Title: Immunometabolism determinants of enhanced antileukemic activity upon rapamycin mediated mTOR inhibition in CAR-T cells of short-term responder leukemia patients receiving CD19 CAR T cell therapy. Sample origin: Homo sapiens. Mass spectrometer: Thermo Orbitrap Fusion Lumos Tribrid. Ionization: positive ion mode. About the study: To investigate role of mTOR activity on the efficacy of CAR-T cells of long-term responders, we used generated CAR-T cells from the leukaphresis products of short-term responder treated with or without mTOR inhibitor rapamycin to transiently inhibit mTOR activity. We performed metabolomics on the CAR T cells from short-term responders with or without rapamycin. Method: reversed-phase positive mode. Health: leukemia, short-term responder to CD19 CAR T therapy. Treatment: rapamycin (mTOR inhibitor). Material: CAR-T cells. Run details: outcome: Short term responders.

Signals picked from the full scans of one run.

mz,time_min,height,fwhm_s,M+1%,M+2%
241.2164,14.23,5.6e5,12,-,-
304.2121,14.23,4.2e5,14,-,-
145.1012,14.23,3.4e5,11,-,-
477.2304,14.24,4.7e5,64,-,-
325.1258,14.24,3.3e5,5,-,-
542.2067,14.25,5.9e5,4,-,-
497.2360,14.25,5.1e5,72,-,-
850.5949,14.25,4.7e5,58,-,-
416.2646,14.25,4.5e5,74,-,-
429.2099,14.25,4.2e5,89,-,-
613.3195,14.25,3.9e5,18,-,-
169.1223,14.25,3.8e5,41,-,-
379.1731,14.25,3.6e5,11,-,-
403.2317,14.25,3.5e5,7,-,-
327.0081,14.25,3.5e5,20,-,-
290.1964,14.25,3.4e5,12,-,-
379.2113,14.25,3.4e5,34,-,-
631.3306,14.25,3.4e5,8,-,-
305.2477,14.25,3.1e5,5,-,-
569.2938,14.25,3.1e5,8,-,-
427.2689,14.26,5.4e5,32,-,-
439.2696,14.26,4.1e5,66,-,-
244.1545,14.26,4.0e5,23,-,-
299.0619,14.26,3.5e5,4,-,-
391.2471,14.26,3.4e5,12,-,-
509.3101,14.26,3.3e5,5,-,-
265.1798,14.26,3.2e5,6,-,-
599.3415,14.26,3.1e5,7,-,-
211.0965,14.26,2.9e5,4,-,-
681.4934,14.27,7.2e5,14,-,-
411.2740,14.27,4.9e5,61,-,-
467.2999,14.27,4.6e5,62,-,-
158.1539,14.27,4.2e5,4,-,-
256.1544,14.27,3.6e5,7,-,-
581.3308,14.27,3.4e5,12,-,-
196.0055,14.27,3.0e5,6,-,-
111.5217,14.28,6.9e5,5,-,-
447.0994,14.28,5.5e5,12,-,-
221.1174,14.28,4.4e5,23,-,-
316.2121,14.28,4.0e5,17,-,-
559.3088,14.28,3.5e5,3,-,-
321.2789,14.28,3.3e5,7,-,-
395.2425,14.28,3.1e5,8,-,-
554.2878,14.29,7.6e5,3,-,-
379.2835,14.29,5.8e5,27,-,-
357.1522,14.29,5.6e5,103,-,-
393.2629,14.29,5.6e5,47,-,-
363.2894,14.29,5.2e5,46,-,-
451.3044,14.29,4.4e5,45,-,-
534.3275,14.29,4.3e5,82,-,-
307.1528,14.29,4.3e5,18,-,-
423.2745,14.29,4.1e5,16,-,-
502.3739,14.29,4.0e5,6,-,-
527.2832,14.29,3.5e5,4,-,-
451.2687,14.29,3.5e5,7,-,-
372.2745,14.30,4.6e5,3,-,-
292.1758,14.30,4.3e5,27,-,-
299.1854,14.30,3.5e5,12,-,-
359.2063,14.30,3.2e5,8,-,-
377.2669,14.31,7.3e5,15,-,-
446.2752,14.31,4.9e5,33,-,-
507.3305,14.31,4.6e5,8,-,-
395.1678,14.31,3.9e5,5,-,-
343.1539,14.31,3.3e5,2,-,-
474.3059,14.31,3.1e5,5,-,-
163.0753,14.32,1.1e6,8,-,-
659.4821,14.32,9.5e5,10,87,-
489.2307,14.32,4.9e5,55,-,-
427.1941,14.32,4.2e5,64,-,-
365.2684,14.32,4.0e5,8,-,-
400.3421,14.32,4.0e5,5,-,-
100.0133,14.32,3.7e5,8,-,-
470.2596,14.32,2.8e5,8,-,-
214.2165,14.33,4.4e5,4,-,-
319.2633,14.33,4.3e5,12,-,-
355.0699,14.33,4.3e5,14,-,-
571.3097,14.33,3.8e5,9,-,-
297.2064,14.33,2.9e5,5,-,-
421.2938,14.34,4.1e5,8,-,-
457.2045,14.34,3.5e5,8,-,-
233.1538,14.34,3.0e5,4,-,-
433.2934,14.35,5.2e5,7,-,-
411.3108,14.35,4.9e5,22,-,-
485.2360,14.35,4.6e5,43,-,-
263.2371,14.35,3.8e5,5,-,-
151.1481,14.35,3.6e5,12,-,-
339.2164,14.35,3.6e5,44,-,-
428.3372,14.36,6.3e5,26,-,-
197.1536,14.36,4.9e5,57,-,-
550.3226,14.36,3.9e5,8,-,-
299.2584,14.36,3.6e5,3,-,-
372.3472,14.37,1.9e6,4,26,-
675.5437,14.37,1.6e6,75,-,-
354.3367,14.37,1.4e6,4,-,-
761.5884,14.37,1.2e6,86,-,-
848.6302,14.37,7.6e5,5,-,-
394.3291,14.37,7.1e5,4,-,-
783.5720,14.37,5.8e5,52,-,-
357.3000,14.37,5.5e5,7,-,-
372.3108,14.37,5.1e5,14,-,-
346.1859,14.37,4.6e5,30,-,-
642.3621,14.37,4.1e5,3,-,-
349.2365,14.37,3.6e5,10,-,-
637.4686,14.38,1.6e6,10,64,-
286.1651,14.38,5.5e5,11,-,-
155.0703,14.38,4.9e5,44,-,-
336.3263,14.38,4.0e5,2,-,-
283.1156,14.38,3.9e5,15,-,-
323.2213,14.38,2.9e5,5,-,-
692.3776,14.39,6.5e5,4,-,-
291.2685,14.39,6.0e5,5,-,-
338.2175,14.39,4.5e5,7,-,-
660.4863,14.39,4.4e5,8,-,-
343.2113,14.39,3.3e5,21,-,-
429.0890,14.40,8.9e5,4,-,-
309.2792,14.40,8.9e5,7,-,-
510.2911,14.40,5.1e5,39,-,-
555.3149,14.40,4.2e5,12,-,-
495.2966,14.40,2.9e5,6,-,-
544.3406,14.41,1.0e6,5,-,-
277.1797,14.41,9.0e5,5,-,-
781.5568,14.41,7.7e5,59,-,-
349.2729,14.41,6.1e5,14,-,-
287.1484,14.41,4.8e5,14,-,-
358.2951,14.41,4.2e5,5,-,-
316.2484,14.41,4.2e5,4,-,-
787.6694,14.42,6.9e5,69,48,-
122.1006,14.42,5.7e5,4,-,-
964.4376,14.42,3.7e5,2,-,-
462.3064,14.43,4.4e5,11,-,-
470.2596,14.43,4.0e5,2,-,-
293.1367,14.43,3.8e5,8,-,-
591.2985,14.43,3.8e5,12,-,-
379.2115,14.43,3.8e5,6,-,-
369.1522,14.43,3.6e5,14,-,-
420.2236,14.43,2.7e5,5,-,-
789.6118,14.44,4.2e5,4,-,-
366.2120,14.44,3.9e5,8,-,-
309.2427,14.44,3.7e5,4,-,-
520.3121,14.44,3.6e5,6,-,-
177.0911,14.44,3.2e5,11,-,-
138.9953,14.44,3.1e5,14,-,-
355.2844,14.45,1.7e6,16,22,-
615.4554,14.45,1.6e6,10,76,-
100.0137,14.45,4.8e5,8,-,-
576.4119,14.45,4.7e5,5,-,-
265.1796,14.45,3.8e5,9,-,-
113.9636,14.46,1.7e6,166,-,-
154.9902,14.46,1.3e6,108,-,-
153.0546,14.46,4.7e5,75,-,-
455.2642,14.46,4.3e5,111,-,-
143.9589,14.46,4.1e5,10,-,-
449.3255,14.46,3.9e5,15,-,-
587.3042,14.46,3.4e5,5,-,-
480.2805,14.46,2.8e5,5,-,-
758.5693,14.47,1.4e6,75,-,-
546.4882,14.47,6.0e5,2,-,-
437.2545,14.47,4.2e5,12,-,-
207.0174,14.47,3.6e5,5,-,-
702.5627,14.48,9.5e5,55,-,-
367.2841,14.48,6.9e5,11,-,-
444.3322,14.48,5.9e5,19,-,-
229.1436,14.48,3.7e5,11,-,-
442.3527,14.48,3.5e5,6,-,-
593.9441,14.49,9.9e5,12,-,-
556.3032,14.49,8.5e5,3,-,-
381.2999,14.49,7.1e5,13,-,-
453.2096,14.49,5.1e5,184,-,-
400.3059,14.49,4.1e5,6,-,-
800.5797,14.50,9.0e5,76,-,-
806.5684,14.50,5.5e5,42,-,-
398.3265,14.50,5.4e5,13,-,-
219.1745,14.50,5.4e5,6,-,-
423.3100,14.50,4.2e5,9,-,-
485.2359,14.50,4.0e5,14,-,-
507.3308,14.50,3.8e5,7,-,-
523.3262,14.50,3.5e5,6,-,-
180.1020,14.50,3.4e5,4,-,-
383.2795,14.50,3.0e5,4,-,-
365.2675,14.50,5.0e5,17,-,-
435.3091,14.50,4.7e5,42,-,-
256.1545,14.50,3.9e5,3,-,-
313.2011,14.50,3.3e5,5,-,-
473.2357,14.51,7.2e5,176,-,-
360.3110,14.51,6.8e5,16,-,-
112.5196,14.51,4.1e5,6,-,-
100.0136,14.51,3.9e5,7,-,-
101.5087,14.51,3.6e5,44,-,-
354.3367,14.52,1.3e6,5,-,-
394.3291,14.52,8.9e5,4,-,-
531.2778,14.52,4.5e5,12,-,-
421.2939,14.52,3.7e5,10,-,-
495.2573,14.52,3.6e5,10,-,-
367.2475,14.52,3.1e5,4,-,-
259.1693,14.53,1.3e6,4,-,-
531.4078,14.53,9.8e5,22,43,-
512.3068,14.53,4.1e5,8,-,-
346.1860,14.53,3.6e5,3,-,-
191.1431,14.53,3.4e5,5,-,-
258.1701,14.53,3.4e5,19,-,-
